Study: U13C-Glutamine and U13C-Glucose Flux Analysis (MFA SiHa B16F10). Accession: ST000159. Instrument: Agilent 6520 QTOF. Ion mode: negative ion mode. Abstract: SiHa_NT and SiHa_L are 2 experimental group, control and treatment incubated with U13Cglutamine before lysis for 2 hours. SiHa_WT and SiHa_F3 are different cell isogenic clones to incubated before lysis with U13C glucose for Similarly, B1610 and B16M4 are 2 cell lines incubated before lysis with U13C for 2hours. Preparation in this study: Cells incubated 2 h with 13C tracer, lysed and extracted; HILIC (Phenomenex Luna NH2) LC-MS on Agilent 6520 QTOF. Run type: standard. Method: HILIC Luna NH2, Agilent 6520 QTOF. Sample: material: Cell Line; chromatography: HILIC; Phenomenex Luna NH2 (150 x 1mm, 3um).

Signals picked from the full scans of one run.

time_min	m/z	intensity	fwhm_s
14.08	235.925	1.1e3	31
14.08	509.299	1.0e3	10
14.08	515.326	1.0e3	12
14.08	382.165	9.5e2	20
14.08	215.914	9.4e2	42
14.10	271.083	2.5e3	10
14.10	311.167	1.6e3	31
14.12	612.788	1.5e3	119
14.12	366.888	1.4e3	36
14.12	425.287	1.4e3	39
14.12	539.323	1.1e3	13
14.13	423.274	1.3e3	41
14.13	296.892	1.2e3	10
14.13	624.204	1.0e3	11
14.13	444.972	9.6e2	79
14.15	325.179	2.0e3	63
14.15	493.308	1.3e3	52
14.15	521.312	1.3e3	104
14.15	255.233	9.6e2	32
14.17	355.854	1.4e3	7
14.17	442.864	9.9e2	29
14.17	433.300	9.4e2	15
14.18	581.365	1.4e3	27
14.18	380.975	1.1e3	11
14.18	210.932	1.0e3	30
14.18	537.300	9.6e2	7
14.20	499.303	1.6e3	20
14.20	283.972	1.1e3	36
14.20	526.326	1.0e3	21
14.20	256.869	1.0e3	7
14.20	268.087	1.0e3	35
14.20	556.344	9.6e2	72
14.22	571.241	1.8e3	49
14.22	473.296	1.7e3	156
14.22	374.864	1.2e3	54
14.22	515.335	1.2e3	33
14.22	256.084	1.1e3	18
14.23	155.947	1.6e3	149
14.23	495.299	1.2e3	8
14.23	392.966	1.1e3	11
